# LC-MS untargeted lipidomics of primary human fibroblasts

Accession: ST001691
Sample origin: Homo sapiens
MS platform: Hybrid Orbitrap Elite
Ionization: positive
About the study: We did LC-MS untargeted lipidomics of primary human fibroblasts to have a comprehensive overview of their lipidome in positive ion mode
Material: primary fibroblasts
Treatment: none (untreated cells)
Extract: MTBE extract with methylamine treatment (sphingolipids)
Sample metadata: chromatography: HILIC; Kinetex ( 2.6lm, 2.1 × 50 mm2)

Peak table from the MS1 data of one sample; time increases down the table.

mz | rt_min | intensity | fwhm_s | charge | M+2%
259.202 | 1.86 | 2.8e4 | 6 | - | -
240.181 | 1.86 | 7.9e3 | 9 | - | -
759.222 | 1.86 | 7.1e3 | 20 | - | -
810.755 | 1.86 | 5.6e3 | 8 | - | -
808.739 | 1.86 | 5.2e3 | 7 | - | -
411.310 | 1.86 | 5.0e3 | 10 | - | -
311.289 | 1.86 | 3.8e3 | 5 | - | -
311.129 | 1.87 | 1.5e4 | 5 | - | -
301.249 | 1.87 | 1.3e4 | 7 | - | -
284.233 | 1.87 | 9.3e3 | 3 | - | -
393.322 | 1.87 | 8.7e3 | 12 | - | -
556.384 | 1.87 | 8.5e3 | 31 | - | -
508.411 | 1.87 | 7.6e3 | 16 | - | -
526.374 | 1.87 | 6.5e3 | 12 | - | -
270.208 | 1.87 | 6.0e3 | 7 | - | -
238.217 | 1.87 | 6.0e3 | 27 | - | -
685.203 | 1.87 | 5.8e3 | 8 | - | -
322.258 | 1.87 | 5.0e3 | 9 | - | -
252.997 | 1.87 | 4.7e3 | 4 | - | -
554.462 | 1.88 | 1.4e4 | 11 | - | -
262.074 | 1.88 | 1.3e4 | 10 | - | -
484.363 | 1.88 | 1.1e4 | 23 | - | -
477.369 | 1.88 | 8.2e3 | 4 | - | -
360.113 | 1.88 | 8.0e3 | 9 | - | -
277.201 | 1.88 | 7.9e3 | 7 | - | -
535.519 | 1.88 | 7.7e3 | 4 | - | -
584.437 | 1.88 | 7.3e3 | 3 | - | -
257.186 | 1.88 | 7.3e3 | 7 | - | -
360.275 | 1.88 | 7.2e3 | 15 | - | -
268.139 | 1.88 | 6.6e3 | 21 | - | -
398.363 | 1.88 | 6.1e3 | 10 | - | -
834.239 | 1.88 | 6.1e3 | 13 | - | -
446.311 | 1.88 | 5.9e3 | 7 | - | -
688.521 | 1.88 | 5.6e3 | 13 | - | -
512.430 | 1.88 | 5.3e3 | 7 | - | -
852.802 | 1.88 | 5.2e3 | 9 | - | -
722.511 | 1.90 | 1.6e4 | 28 | - | -
268.238 | 1.90 | 1.5e4 | 4 | - | -
231.067 | 1.90 | 1.4e4 | 7 | - | -
397.342 | 1.90 | 1.2e4 | 8 | - | -
484.399 | 1.90 | 1.0e4 | 9 | - | -
637.596 | 1.90 | 8.2e3 | 16 | - | -
294.279 | 1.90 | 7.7e3 | 38 | - | -
338.233 | 1.90 | 7.5e3 | 7 | - | -
332.331 | 1.90 | 7.2e3 | 24 | - | -
325.249 | 1.90 | 7.1e3 | 12 | - | -
295.227 | 1.90 | 7.1e3 | 43 | - | -
488.358 | 1.90 | 6.2e3 | 12 | - | -
805.565 | 1.90 | 6.0e3 | 6 | - | -
490.337 | 1.90 | 5.6e3 | 15 | - | -
760.221 | 1.90 | 5.1e3 | 9 | - | -
328.197 | 1.90 | 5.1e3 | 14 | - | -
652.500 | 1.90 | 5.1e3 | 5 | - | -
399.347 | 1.91 | 2.9e4 | 129 | - | -
300.217 | 1.91 | 1.3e4 | 59 | - | -
472.327 | 1.91 | 8.2e3 | 40 | - | -
509.405 | 1.91 | 7.6e3 | 7 | - | -
353.252 | 1.91 | 7.5e3 | 10 | - | -
796.739 | 1.91 | 6.4e3 | 12 | - | -
495.814 | 1.91 | 5.4e3 | 12 | - | -
341.269 | 1.91 | 5.1e3 | 16 | - | -
373.351 | 1.91 | 5.1e3 | 11 | - | -
367.295 | 1.91 | 4.9e3 | 6 | - | -
374.326 | 1.91 | 4.7e3 | 5 | - | -
368.243 | 1.91 | 3.9e3 | 9 | - | -
445.336 | 1.91 | 3.9e3 | 4 | - | -
275.197 | 1.92 | 2.8e4 | 5 | - | -
283.202 | 1.92 | 1.0e4 | 4 | - | -
540.426 | 1.92 | 8.7e3 | 26 | - | -
297.262 | 1.92 | 6.7e3 | 7 | - | -
473.366 | 1.92 | 5.9e3 | 12 | - | -
271.227 | 1.92 | 5.8e3 | 21 | - | -
360.362 | 1.92 | 5.6e3 | 12 | - | -
658.510 | 1.92 | 5.2e3 | 20 | - | -
612.411 | 1.92 | 5.1e3 | 13 | - | -
848.771 | 1.92 | 4.6e3 | 5 | - | -
227.139 | 1.92 | 4.0e3 | 7 | - | -
663.454 | 1.94 | 1.6e4 | 36 | - | -
343.270 | 1.94 | 1.2e4 | 5 | - | -
363.293 | 1.94 | 1.1e4 | 50 | - | -
214.155 | 1.94 | 9.8e3 | 3 | - | -
220.206 | 1.94 | 9.6e3 | 35 | - | -
241.191 | 1.94 | 9.4e3 | 9 | - | -
264.085 | 1.94 | 8.9e3 | 16 | - | -
344.228 | 1.94 | 7.8e3 | 22 | - | -
672.016 | 1.94 | 7.7e3 | 4 | - | -
640.615 | 1.94 | 7.4e3 | 23 | - | -
528.353 | 1.94 | 6.8e3 | 5 | - | -
207.159 | 1.94 | 6.3e3 | 15 | - | -
209.126 | 1.94 | 6.2e3 | 4 | - | -
671.514 | 1.94 | 5.6e3 | 8 | - | -
474.342 | 1.94 | 5.4e3 | 20 | - | -
495.815 | 1.94 | 5.4e3 | 9 | - | -
296.207 | 1.94 | 5.3e3 | 7 | - | -
246.170 | 1.94 | 5.1e3 | 6 | - | -
389.269 | 1.94 | 5.0e3 | 12 | - | -
416.110 | 1.94 | 4.5e3 | 6 | - | -
287.077 | 1.94 | 4.5e3 | 12 | - | -
928.766 | 1.95 | 1.7e4 | 5 | 1 | -
287.233 | 1.95 | 1.6e4 | 5 | - | -
269.222 | 1.95 | 1.1e4 | 7 | - | -
400.097 | 1.95 | 6.8e3 | 10 | - | -
310.311 | 1.95 | 5.7e3 | 7 | - | -
389.346 | 1.95 | 5.7e3 | 8 | - | -
388.269 | 1.95 | 5.5e3 | 12 | - | -
494.395 | 1.97 | 1.6e4 | 14 | - | -
232.202 | 1.97 | 1.1e4 | 7 | - | -
354.300 | 1.97 | 6.0e3 | 10 | - | -
628.442 | 1.97 | 6.0e3 | 15 | - | -
297.243 | 1.97 | 5.6e3 | 6 | - | -
333.290 | 1.97 | 5.3e3 | 6 | - | -
290.269 | 1.97 | 5.2e3 | 6 | - | -
281.211 | 1.97 | 4.9e3 | 12 | - | -
290.244 | 1.97 | 4.9e3 | 6 | - | -
448.350 | 1.97 | 4.8e3 | 12 | - | -
233.065 | 1.97 | 4.3e3 | 10 | - | -
250.217 | 1.98 | 4.7e3 | 7 | - | -
281.223 | 1.99 | 3.0e4 | 5 | - | -
260.233 | 1.99 | 2.1e4 | 8 | 1 | -
206.243 | 1.99 | 1.3e4 | 6 | - | -
225.196 | 1.99 | 6.6e3 | 28 | - | -
299.233 | 1.99 | 6.3e3 | 4 | - | -
558.437 | 1.99 | 4.9e3 | 14 | - | -
443.356 | 1.99 | 4.4e3 | 5 | - | -
291.243 | 2.01 | 1.7e4 | 9 | - | -
467.358 | 2.01 | 1.5e4 | 9 | - | -
314.255 | 2.01 | 1.3e4 | 4 | - | -
351.301 | 2.01 | 9.4e3 | 15 | - | -
505.314 | 2.01 | 8.5e3 | 9 | - | -
337.249 | 2.01 | 7.9e3 | 12 | - | -
353.280 | 2.01 | 7.9e3 | 38 | - | -
210.149 | 2.01 | 6.9e3 | 7 | - | -
685.203 | 2.01 | 6.5e3 | 7 | - | -
824.771 | 2.01 | 6.2e3 | 29 | 1 | -
426.358 | 2.01 | 4.6e3 | 6 | - | -
312.238 | 2.01 | 4.1e3 | 7 | - | -
254.223 | 2.02 | 1.5e4 | 6 | - | -
318.279 | 2.02 | 1.5e4 | 2 | - | -
297.298 | 2.02 | 9.1e3 | 7 | - | -
360.170 | 2.02 | 8.0e3 | 11 | - | -
538.538 | 2.02 | 7.4e3 | 12 | - | -
472.436 | 2.02 | 7.0e3 | 16 | - | -
820.739 | 2.02 | 6.0e3 | 21 | - | -
385.295 | 2.02 | 5.8e3 | 26 | - | -
600.411 | 2.02 | 5.4e3 | 11 | - | -
281.267 | 2.02 | 4.7e3 | 4 | - | -
636.399 | 2.03 | 9.5e3 | 4 | - | -
369.275 | 2.03 | 9.3e3 | 10 | - | -
388.394 | 2.03 | 6.9e3 | 16 | - | -
374.063 | 2.03 | 5.7e3 | 53 | - | -
598.468 | 2.03 | 5.7e3 | 14 | - | -
459.351 | 2.03 | 5.1e3 | 9 | - | -
557.463 | 2.03 | 5.0e3 | 5 | - | -
837.774 | 2.03 | 4.8e3 | 7 | - | -
613.555 | 2.03 | 4.3e3 | 7 | - | -
344.294 | 2.03 | 4.2e3 | 5 | - | -
878.818 | 2.03 | 4.2e3 | 5 | - | -
217.107 | 2.05 | 1.5e4 | 23 | - | -
283.098 | 2.05 | 1.2e4 | 12 | - | -
332.139 | 2.05 | 9.2e3 | 10 | - | -
640.479 | 2.05 | 8.2e3 | 8 | - | -
372.223 | 2.05 | 6.1e3 | 6 | - | -
354.285 | 2.05 | 5.6e3 | 10 | - | -
397.295 | 2.05 | 5.0e3 | 8 | - | -
418.280 | 2.05 | 5.0e3 | 6 | - | -
271.202 | 2.06 | 2.6e4 | 7 | - | -
269.205 | 2.06 | 2.6e4 | 6 | - | -
253.191 | 2.06 | 2.5e4 | 6 | - | -
345.134 | 2.06 | 2.3e4 | 6 | - | -
201.142 | 2.06 | 1.8e4 | 6 | - | -
463.316 | 2.06 | 1.0e4 | 8 | - | -
399.068 | 2.06 | 9.0e3 | 20 | - | -
236.165 | 2.06 | 8.9e3 | 11 | - | -
368.264 | 2.06 | 8.0e3 | 37 | - | -
792.606 | 2.06 | 7.9e3 | 16 | - | -
372.066 | 2.06 | 7.5e3 | 37 | - | -
256.264 | 2.06 | 6.3e3 | 13 | - | -
476.322 | 2.06 | 6.3e3 | 21 | - | -
386.290 | 2.06 | 6.2e3 | 12 | - | -
566.570 | 2.06 | 4.5e3 | 13 | - | -
470.369 | 2.08 | 1.8e4 | 3 | - | -
470.347 | 2.08 | 1.2e4 | 27 | - | -
252.997 | 2.08 | 8.8e3 | 13 | - | -
239.139 | 2.08 | 7.8e3 | 7 | - | -
547.399 | 2.08 | 6.3e3 | 27 | - | -
244.191 | 2.08 | 6.2e3 | 7 | - | -
283.283 | 2.08 | 5.6e3 | 8 | - | -
656.473 | 2.08 | 5.2e3 | 7 | - | -
277.216 | 2.08 | 5.2e3 | 10 | - | -
626.463 | 2.08 | 5.2e3 | 7 | - | -
433.331 | 2.08 | 5.0e3 | 7 | - | -
1146.332 | 2.08 | 4.5e3 | 9 | - | -
261.181 | 2.09 | 2.9e4 | 5 | - | -
255.207 | 2.09 | 2.6e4 | 5 | - | -
436.342 | 2.09 | 2.3e4 | 100 | - | -
451.426 | 2.09 | 2.0e4 | 16 | - | -
388.342 | 2.09 | 1.8e4 | 77 | - | -
758.222 | 2.09 | 1.3e4 | 55 | - | -
382.441 | 2.09 | 1.1e4 | 8 | - | -
297.217 | 2.09 | 9.2e3 | 6 | - | -
